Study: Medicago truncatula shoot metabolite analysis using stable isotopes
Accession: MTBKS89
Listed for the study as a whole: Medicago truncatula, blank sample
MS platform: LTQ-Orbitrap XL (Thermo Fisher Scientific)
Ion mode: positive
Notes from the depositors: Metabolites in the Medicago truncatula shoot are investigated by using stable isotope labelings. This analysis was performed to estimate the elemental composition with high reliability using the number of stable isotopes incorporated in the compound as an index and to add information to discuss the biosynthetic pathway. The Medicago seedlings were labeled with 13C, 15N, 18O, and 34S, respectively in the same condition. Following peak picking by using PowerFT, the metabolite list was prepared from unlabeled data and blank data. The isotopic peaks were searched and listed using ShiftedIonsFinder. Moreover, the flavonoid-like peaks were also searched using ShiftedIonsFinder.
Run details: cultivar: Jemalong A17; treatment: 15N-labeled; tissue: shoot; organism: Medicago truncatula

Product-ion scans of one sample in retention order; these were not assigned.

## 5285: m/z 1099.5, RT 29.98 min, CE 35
```text
597.0 / 100%
967.3 / 78%
1069.2 / 60%
1013.5 / 48%
818.5 / 42%
1071.9 / 39%
1054.9 / 31%
1081.2 / 31%
1011.5 / 28%
685.2 / 24%
843.6 / 24%
844.8 / 24%
969.8 / 20%
671.2 / 19%
931.5 / 19%
641.3 / 17%
1012.6 / 16%
1047.6 / 15%
```

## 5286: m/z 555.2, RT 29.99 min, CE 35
```text
523.2 / 100%
522.5 / 49%
491.2 / 20%
431.1 / 18%
432.1 / 17%
```

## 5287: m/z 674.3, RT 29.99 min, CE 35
```text
405.1 / 100%
481.2 / 72%
463.0 / 48%
423.0 / 38%
445.0 / 25%
480.6 / 15%
639.1 / 12%
581.2 / 11%
427.0 / 8%
491.3 / 7%
638.4 / 5%
656.9 / 4%
549.1 / 4%
641.2 / 4%
277.1 / 4%
586.1 / 3%
656.3 / 3%
345.2 / 3%
```

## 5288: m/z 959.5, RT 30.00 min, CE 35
```text
655.5 / 100%
916.6 / 91%
899.6 / 62%
814.0 / 61%
942.4 / 61%
812.7 / 42%
780.4 / 40%
674.7 / 33%
377.8 / 32%
927.2 / 30%
925.6 / 29%
652.3 / 29%
915.6 / 29%
637.7 / 28%
834.6 / 25%
616.1 / 24%
532.6 / 24%
670.5 / 22%
```

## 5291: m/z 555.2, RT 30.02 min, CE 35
```text
523.1 / 100%
522.3 / 22%
491.3 / 16%
431.2 / 14%
432.1 / 12%
```

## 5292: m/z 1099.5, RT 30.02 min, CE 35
```text
1055.7 / 100%
641.4 / 97%
465.0 / 92%
890.4 / 77%
659.5 / 76%
1023.6 / 69%
837.3 / 66%
967.2 / 63%
1001.8 / 60%
645.5 / 57%
685.3 / 55%
904.5 / 47%
949.3 / 44%
952.5 / 42%
689.2 / 40%
993.6 / 39%
404.9 / 37%
931.6 / 35%
```

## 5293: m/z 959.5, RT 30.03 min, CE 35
```text
916.3 / 100%
813.5 / 99%
901.7 / 66%
439.9 / 59%
915.3 / 49%
942.3 / 49%
633.4 / 45%
742.0 / 45%
615.8 / 41%
814.2 / 39%
458.4 / 37%
714.3 / 36%
597.2 / 36%
475.9 / 35%
868.7 / 34%
814.8 / 26%
695.5 / 25%
836.4 / 25%
```

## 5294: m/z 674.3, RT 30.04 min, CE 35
```text
405.2 / 100%
481.0 / 96%
462.9 / 54%
423.1 / 42%
445.1 / 24%
638.9 / 16%
581.1 / 14%
427.1 / 9%
491.3 / 7%
656.3 / 6%
549.0 / 6%
586.1 / 4%
642.2 / 4%
641.2 / 4%
583.0 / 4%
419.2 / 4%
277.1 / 3%
249.1 / 3%
```

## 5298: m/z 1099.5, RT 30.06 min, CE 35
```text
685.5 / 100%
1019.2 / 67%
967.1 / 60%
1069.5 / 59%
843.6 / 54%
791.6 / 51%
895.6 / 48%
1011.3 / 44%
987.5 / 43%
526.2 / 38%
760.4 / 37%
437.2 / 35%
904.7 / 33%
709.0 / 33%
731.3 / 32%
865.5 / 31%
724.6 / 28%
968.8 / 26%
```

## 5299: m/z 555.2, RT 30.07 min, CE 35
```text
523.1 / 100%
522.3 / 20%
491.2 / 16%
431.1 / 14%
432.1 / 13%
```

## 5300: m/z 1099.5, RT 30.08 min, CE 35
```text
1067.1 / 100%
896.1 / 84%
874.7 / 66%
706.5 / 62%
967.9 / 59%
1070.4 / 57%
938.0 / 52%
818.5 / 50%
971.4 / 47%
928.2 / 46%
1063.4 / 42%
753.5 / 42%
607.8 / 36%
915.6 / 35%
626.0 / 30%
927.5 / 22%
1082.5 / 20%
1011.1 / 19%
```

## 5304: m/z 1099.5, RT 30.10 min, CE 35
```text
755.4 / 100%
1036.3 / 76%
557.3 / 63%
953.3 / 42%
449.8 / 40%
621.3 / 34%
905.0 / 33%
1081.8 / 31%
833.5 / 30%
890.2 / 29%
803.4 / 25%
967.4 / 23%
993.9 / 23%
997.4 / 22%
589.0 / 22%
1009.6 / 21%
835.2 / 20%
445.1 / 17%
```

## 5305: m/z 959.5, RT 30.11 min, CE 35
```text
655.4 / 100%
899.4 / 97%
656.3 / 23%
943.4 / 23%
901.0 / 17%
901.9 / 16%
917.5 / 15%
859.5 / 12%
903.6 / 11%
900.2 / 7%
905.1 / 6%
637.6 / 5%
697.4 / 5%
818.5 / 5%
597.3 / 5%
902.9 / 5%
573.4 / 5%
860.7 / 4%
```

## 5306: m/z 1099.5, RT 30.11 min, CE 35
```text
1056.5 / 100%
891.8 / 65%
1050.3 / 61%
761.8 / 43%
582.5 / 41%
1070.5 / 32%
480.9 / 26%
1082.4 / 26%
935.9 / 23%
894.5 / 23%
998.4 / 22%
748.6 / 22%
1012.6 / 21%
869.4 / 20%
1020.7 / 19%
1099.6 / 19%
968.9 / 18%
843.4 / 18%
```

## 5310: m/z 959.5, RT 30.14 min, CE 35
```text
655.5 / 100%
899.6 / 97%
903.7 / 21%
900.7 / 20%
943.4 / 19%
656.5 / 16%
859.5 / 15%
697.5 / 13%
901.6 / 13%
637.6 / 12%
817.5 / 9%
902.6 / 6%
597.6 / 5%
904.6 / 4%
```

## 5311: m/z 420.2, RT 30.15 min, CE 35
```text
284.0 / 100%
137.1 / 88%
249.1 / 45%
231.0 / 27%
248.3 / 14%
357.4 / 10%
127.0 / 8%
230.4 / 6%
154.3 / 5%
266.1 / 4%
367.2 / 4%
339.4 / 4%
356.7 / 3%
145.0 / 3%
```

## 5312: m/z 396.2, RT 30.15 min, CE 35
```text
361.0 / 100%
343.0 / 77%
231.1 / 71%
249.1 / 19%
360.3 / 18%
127.1 / 15%
248.5 / 6%
```

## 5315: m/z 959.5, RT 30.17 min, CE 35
```text
899.6 / 100%
655.6 / 74%
813.3 / 34%
615.3 / 19%
633.7 / 17%
901.6 / 16%
458.4 / 15%
943.7 / 14%
697.7 / 13%
457.3 / 12%
859.6 / 12%
915.5 / 12%
841.6 / 10%
439.4 / 10%
616.3 / 10%
903.5 / 10%
637.5 / 8%
817.7 / 7%
```

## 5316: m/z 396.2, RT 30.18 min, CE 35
```text
360.9 / 100%
343.0 / 69%
231.0 / 62%
127.1 / 15%
249.2 / 14%
248.5 / 7%
```

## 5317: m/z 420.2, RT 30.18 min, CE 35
```text
284.1 / 100%
137.1 / 79%
249.1 / 41%
231.1 / 23%
357.3 / 17%
248.3 / 14%
126.9 / 8%
154.1 / 7%
266.0 / 6%
230.3 / 6%
144.9 / 4%
339.4 / 3%
375.2 / 3%
356.3 / 3%
367.2 / 3%
```

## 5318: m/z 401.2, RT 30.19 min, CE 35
```text
357.3 / 100%
315.2 / 7%
```

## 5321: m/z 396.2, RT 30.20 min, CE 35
```text
361.1 / 100%
231.1 / 74%
343.1 / 69%
249.1 / 20%
360.3 / 14%
127.1 / 13%
342.5 / 7%
248.4 / 4%
377.2 / 4%
```

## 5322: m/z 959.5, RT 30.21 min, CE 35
```text
899.6 / 100%
655.6 / 94%
903.6 / 24%
901.5 / 19%
943.8 / 15%
817.5 / 12%
697.5 / 10%
859.6 / 9%
597.6 / 5%
925.5 / 5%
637.5 / 4%
942.4 / 4%
797.4 / 4%
```

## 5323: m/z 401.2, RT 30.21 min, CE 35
```text
357.3 / 100%
315.3 / 7%
271.2 / 3%
```

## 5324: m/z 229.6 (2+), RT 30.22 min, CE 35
```text
209.1 / 100%
217.7 / 22%
217.0 / 5%
211.2 / 3%
```

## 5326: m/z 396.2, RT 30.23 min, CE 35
```text
361.0 / 100%
231.0 / 69%
343.0 / 66%
247.1 / 32%
248.9 / 25%
360.4 / 20%
127.1 / 14%
379.3 / 8%
377.2 / 7%
362.0 / 6%
344.0 / 6%
229.2 / 4%
239.0 / 3%
378.2 / 3%
```

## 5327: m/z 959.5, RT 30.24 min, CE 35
```text
813.1 / 100%
633.2 / 69%
941.5 / 60%
635.4 / 57%
621.3 / 48%
915.5 / 45%
615.3 / 42%
457.5 / 27%
923.2 / 23%
751.3 / 20%
742.4 / 20%
764.5 / 19%
647.3 / 18%
891.6 / 18%
909.8 / 17%
597.5 / 17%
604.6 / 16%
900.7 / 15%
```

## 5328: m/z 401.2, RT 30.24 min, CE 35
```text
357.3 / 100%
315.3 / 7%
```

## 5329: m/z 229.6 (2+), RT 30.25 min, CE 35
```text
209.2 / 100%
217.6 / 28%
211.1 / 6%
148.1 / 4%
```

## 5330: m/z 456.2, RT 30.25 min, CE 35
```text
348.8 / 100%
289.9 / 35%
231.0 / 35%
249.2 / 33%
313.1 / 18%
289.1 / 16%
331.2 / 12%
248.5 / 11%
348.1 / 10%
438.1 / 7%
382.9 / 5%
295.3 / 5%
365.0 / 5%
368.2 / 4%
```

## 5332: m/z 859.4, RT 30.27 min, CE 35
```text
815.5 / 100%
816.5 / 37%
611.5 / 19%
773.5 / 8%
612.4 / 6%
593.5 / 5%
```

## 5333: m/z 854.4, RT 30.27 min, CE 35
```text
571.1 / 100%
515.1 / 57%
501.3 / 52%
487.3 / 19%
589.3 / 8%
279.2 / 4%
469.2 / 3%
275.3 / 3%
768.4 / 3%
323.0 / 3%
```

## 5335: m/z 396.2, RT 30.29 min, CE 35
```text
360.9 / 100%
343.0 / 75%
231.1 / 69%
377.3 / 24%
249.1 / 17%
360.2 / 16%
378.3 / 14%
127.0 / 13%
379.3 / 6%
248.4 / 5%
337.3 / 3%
```

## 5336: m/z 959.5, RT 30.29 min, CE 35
```text
923.2 / 100%
873.5 / 77%
813.5 / 69%
941.5 / 67%
545.1 / 53%
940.9 / 50%
915.3 / 49%
521.0 / 44%
647.4 / 43%
857.1 / 39%
883.3 / 38%
615.5 / 38%
632.8 / 36%
559.6 / 34%
783.4 / 32%
711.5 / 32%
327.2 / 31%
898.1 / 31%
```

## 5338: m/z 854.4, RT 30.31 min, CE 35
```text
571.1 / 100%
515.1 / 56%
501.2 / 53%
589.1 / 23%
572.2 / 22%
487.1 / 21%
502.2 / 12%
516.3 / 11%
590.2 / 6%
279.1 / 5%
488.2 / 4%
455.3 / 4%
323.1 / 3%
469.1 / 3%
275.3 / 3%
835.3 / 3%
525.2 / 3%
```

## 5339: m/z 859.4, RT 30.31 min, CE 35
```text
815.4 / 100%
611.5 / 15%
773.4 / 7%
593.5 / 4%
```

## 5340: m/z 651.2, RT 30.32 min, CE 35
```text
619.2 / 100%
527.3 / 23%
633.2 / 18%
575.4 / 15%
618.5 / 13%
601.2 / 13%
367.3 / 6%
526.7 / 5%
411.2 / 5%
495.3 / 5%
529.3 / 4%
632.5 / 4%
511.3 / 4%
528.3 / 3%
```

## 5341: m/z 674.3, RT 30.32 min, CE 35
```text
463.1 / 100%
481.1 / 64%
642.3 / 58%
419.1 / 19%
639.0 / 18%
445.2 / 14%
641.6 / 9%
598.2 / 8%
427.1 / 8%
656.1 / 7%
549.2 / 6%
405.1 / 4%
551.0 / 4%
630.3 / 3%
```

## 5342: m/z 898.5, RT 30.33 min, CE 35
```text
615.1 / 100%
559.3 / 58%
545.2 / 48%
531.2 / 17%
323.0 / 5%
513.1 / 5%
853.5 / 4%
499.4 / 3%
633.0 / 3%
279.1 / 3%
812.4 / 3%
```

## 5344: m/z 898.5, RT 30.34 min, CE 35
```text
615.1 / 100%
559.2 / 50%
545.2 / 47%
531.1 / 19%
616.1 / 17%
560.3 / 7%
546.2 / 7%
633.1 / 5%
323.1 / 4%
499.3 / 4%
532.3 / 4%
853.4 / 4%
279.1 / 4%
558.6 / 3%
854.4 / 3%
513.1 / 3%
```

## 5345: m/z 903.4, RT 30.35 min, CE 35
```text
859.5 / 100%
655.5 / 12%
817.5 / 6%
637.6 / 4%
```

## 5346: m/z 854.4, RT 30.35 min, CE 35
```text
589.2 / 100%
571.2 / 62%
501.3 / 31%
515.2 / 21%
275.3 / 15%
487.3 / 9%
439.3 / 7%
810.2 / 5%
319.1 / 5%
461.1 / 4%
395.2 / 4%
768.4 / 4%
836.4 / 4%
279.1 / 4%
525.2 / 3%
469.2 / 3%
```

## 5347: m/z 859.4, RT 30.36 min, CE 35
```text
815.5 / 100%
611.5 / 7%
773.5 / 6%
```

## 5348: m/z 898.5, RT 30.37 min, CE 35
```text
615.1 / 100%
559.2 / 55%
545.2 / 48%
531.1 / 19%
616.2 / 17%
633.2 / 15%
560.2 / 10%
546.3 / 6%
323.2 / 5%
499.3 / 4%
812.3 / 4%
854.4 / 3%
```

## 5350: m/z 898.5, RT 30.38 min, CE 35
```text
615.1 / 100%
559.1 / 45%
545.3 / 41%
633.2 / 19%
616.2 / 17%
531.2 / 15%
560.2 / 8%
323.1 / 7%
546.3 / 6%
853.2 / 6%
854.4 / 5%
275.3 / 5%
634.2 / 5%
499.4 / 4%
```

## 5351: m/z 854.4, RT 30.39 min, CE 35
```text
589.2 / 100%
571.1 / 32%
275.3 / 16%
501.3 / 15%
439.3 / 8%
319.2 / 7%
461.2 / 5%
514.9 / 4%
395.3 / 4%
289.3 / 4%
515.5 / 3%
768.3 / 3%
487.3 / 3%
```

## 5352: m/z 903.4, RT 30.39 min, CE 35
```text
859.5 / 100%
655.6 / 10%
817.5 / 6%
```

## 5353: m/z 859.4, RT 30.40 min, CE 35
```text
815.5 / 100%
773.5 / 6%
611.5 / 4%
```

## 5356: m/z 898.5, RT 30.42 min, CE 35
```text
615.1 / 100%
633.2 / 92%
545.2 / 46%
559.1 / 39%
616.2 / 24%
634.3 / 19%
275.2 / 14%
531.1 / 13%
560.3 / 11%
546.2 / 9%
319.1 / 8%
279.1 / 8%
854.3 / 7%
853.3 / 6%
323.2 / 6%
395.4 / 6%
505.2 / 5%
483.3 / 4%
```

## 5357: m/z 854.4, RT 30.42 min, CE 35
```text
589.2 / 100%
571.2 / 28%
275.3 / 14%
501.3 / 11%
439.3 / 9%
319.2 / 5%
461.3 / 4%
395.2 / 4%
515.2 / 4%
277.2 / 3%
```

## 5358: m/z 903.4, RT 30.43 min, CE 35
```text
859.5 / 100%
817.6 / 6%
655.5 / 5%
```

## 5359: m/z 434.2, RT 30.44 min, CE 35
```text
399.1 / 100%
381.0 / 29%
231.0 / 11%
248.9 / 9%
277.2 / 8%
169.0 / 7%
416.8 / 7%
151.1 / 6%
353.2 / 6%
363.2 / 5%
371.2 / 3%
416.2 / 3%
295.1 / 3%
```

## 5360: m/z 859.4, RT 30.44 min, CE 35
```text
815.5 / 100%
773.6 / 7%
611.4 / 4%
```

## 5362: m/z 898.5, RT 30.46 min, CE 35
```text
633.3 / 100%
615.2 / 34%
634.3 / 17%
545.2 / 15%
559.1 / 10%
275.2 / 10%
616.3 / 6%
319.3 / 6%
395.2 / 5%
323.2 / 5%
505.2 / 5%
279.1 / 4%
439.2 / 4%
483.3 / 4%
531.2 / 3%
546.3 / 3%
812.4 / 3%
```

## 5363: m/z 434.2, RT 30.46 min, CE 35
```text
399.0 / 100%
381.2 / 26%
231.0 / 12%
416.7 / 10%
169.1 / 8%
277.1 / 7%
151.1 / 6%
371.3 / 6%
249.2 / 6%
353.2 / 5%
259.2 / 4%
363.3 / 4%
295.1 / 3%
```

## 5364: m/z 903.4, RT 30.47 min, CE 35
```text
859.6 / 100%
817.5 / 6%
655.5 / 4%
```

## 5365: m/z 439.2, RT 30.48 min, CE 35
```text
395.2 / 100%
271.0 / 97%
227.2 / 32%
289.1 / 13%
191.2 / 10%
353.2 / 9%
421.4 / 8%
```

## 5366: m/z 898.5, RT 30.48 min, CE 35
```text
633.2 / 100%
615.2 / 29%
634.3 / 19%
545.2 / 14%
275.2 / 10%
319.1 / 6%
616.3 / 6%
505.1 / 5%
395.2 / 4%
559.1 / 4%
546.3 / 3%
854.1 / 3%
483.3 / 3%
289.2 / 3%
```

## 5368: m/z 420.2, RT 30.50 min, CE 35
```text
284.2 / 100%
137.1 / 90%
249.0 / 76%
231.0 / 31%
248.4 / 16%
357.2 / 16%
154.0 / 13%
355.1 / 8%
127.0 / 6%
367.2 / 6%
385.2 / 5%
375.2 / 4%
349.2 / 4%
402.4 / 4%
145.1 / 4%
337.4 / 4%
266.1 / 3%
263.3 / 3%
```

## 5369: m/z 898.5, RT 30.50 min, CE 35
```text
633.2 / 100%
615.3 / 25%
545.3 / 13%
275.4 / 10%
319.1 / 6%
505.3 / 5%
559.3 / 5%
323.2 / 4%
439.3 / 4%
880.5 / 4%
812.2 / 4%
```

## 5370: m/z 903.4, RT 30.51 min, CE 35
```text
859.5 / 100%
817.5 / 6%
655.6 / 3%
```

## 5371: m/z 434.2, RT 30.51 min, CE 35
```text
399.1 / 100%
381.1 / 29%
371.3 / 12%
353.2 / 11%
277.0 / 11%
416.6 / 10%
231.0 / 9%
169.1 / 8%
363.2 / 6%
389.1 / 6%
370.5 / 5%
249.2 / 5%
295.1 / 5%
335.2 / 5%
151.1 / 4%
```

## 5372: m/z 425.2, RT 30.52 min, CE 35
```text
381.3 / 100%
289.1 / 33%
245.2 / 15%
287.2 / 9%
339.3 / 5%
243.2 / 4%
```

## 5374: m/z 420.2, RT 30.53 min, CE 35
```text
284.1 / 100%
248.9 / 83%
137.1 / 76%
231.0 / 24%
357.2 / 13%
154.1 / 12%
127.0 / 6%
367.1 / 5%
349.2 / 5%
230.4 / 5%
355.2 / 4%
285.2 / 4%
266.2 / 4%
401.1 / 3%
```

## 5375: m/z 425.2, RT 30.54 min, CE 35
```text
381.3 / 100%
289.1 / 31%
245.1 / 17%
287.1 / 8%
339.3 / 5%
243.2 / 4%
```

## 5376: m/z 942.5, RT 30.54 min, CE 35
```text
677.2 / 100%
659.2 / 35%
589.2 / 16%
603.1 / 8%
856.4 / 7%
898.5 / 6%
549.3 / 6%
275.4 / 6%
323.2 / 5%
319.2 / 4%
439.2 / 3%
575.2 / 3%
```

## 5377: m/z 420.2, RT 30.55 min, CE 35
```text
137.1 / 100%
249.0 / 98%
285.2 / 81%
284.1 / 77%
138.2 / 63%
250.0 / 61%
230.9 / 40%
403.3 / 22%
232.0 / 19%
155.2 / 10%
127.0 / 9%
357.4 / 9%
350.4 / 8%
358.2 / 8%
145.0 / 7%
154.3 / 6%
127.9 / 6%
375.2 / 6%
```

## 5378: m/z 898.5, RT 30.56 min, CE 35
```text
633.2 / 100%
615.3 / 28%
545.3 / 18%
275.3 / 14%
318.9 / 6%
557.3 / 5%
531.3 / 5%
881.0 / 4%
505.1 / 4%
395.3 / 4%
439.3 / 3%
483.4 / 3%
812.4 / 3%
279.2 / 3%
```

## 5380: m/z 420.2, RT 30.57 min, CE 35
```text
284.1 / 100%
248.9 / 98%
137.1 / 83%
231.0 / 33%
153.9 / 16%
357.3 / 14%
127.0 / 7%
355.1 / 6%
285.1 / 5%
349.1 / 5%
385.3 / 5%
356.2 / 4%
367.1 / 4%
266.0 / 4%
138.1 / 4%
250.1 / 4%
401.2 / 3%
339.3 / 3%
```

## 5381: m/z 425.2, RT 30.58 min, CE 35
```text
381.3 / 100%
289.1 / 29%
245.2 / 15%
287.1 / 9%
339.4 / 6%
243.1 / 4%
```

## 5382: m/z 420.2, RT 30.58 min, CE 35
```text
249.0 / 100%
137.1 / 84%
285.1 / 83%
284.1 / 75%
138.1 / 60%
250.1 / 57%
230.9 / 37%
403.3 / 28%
231.9 / 23%
155.1 / 16%
358.1 / 15%
368.6 / 11%
412.0 / 9%
127.1 / 9%
386.4 / 9%
350.1 / 8%
367.9 / 8%
267.1 / 6%
```

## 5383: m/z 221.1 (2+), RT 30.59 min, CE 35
```text
304.9 / 100%
81.0 / 49%
245.0 / 33%
137.0 / 30%
203.2 / 25%
286.9 / 17%
175.1 / 10%
95.1 / 9%
178.3 / 8%
200.1 / 6%
322.3 / 5%
193.1 / 5%
91.0 / 4%
161.3 / 4%
177.2 / 4%
323.0 / 4%
199.3 / 4%
163.2 / 3%
```

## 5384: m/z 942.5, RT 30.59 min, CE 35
```text
677.3 / 100%
659.3 / 19%
589.3 / 14%
676.7 / 11%
275.2 / 6%
923.7 / 6%
603.0 / 5%
549.2 / 5%
323.2 / 5%
898.4 / 4%
856.2 / 4%
318.9 / 4%
483.2 / 3%
```

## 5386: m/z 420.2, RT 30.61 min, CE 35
```text
284.1 / 100%
137.1 / 74%
249.0 / 64%
231.0 / 30%
357.3 / 29%
355.2 / 13%
248.4 / 13%
153.9 / 11%
401.2 / 10%
356.4 / 8%
403.4 / 6%
126.9 / 6%
337.3 / 6%
402.2 / 6%
385.2 / 5%
339.5 / 5%
285.2 / 4%
349.2 / 4%
```
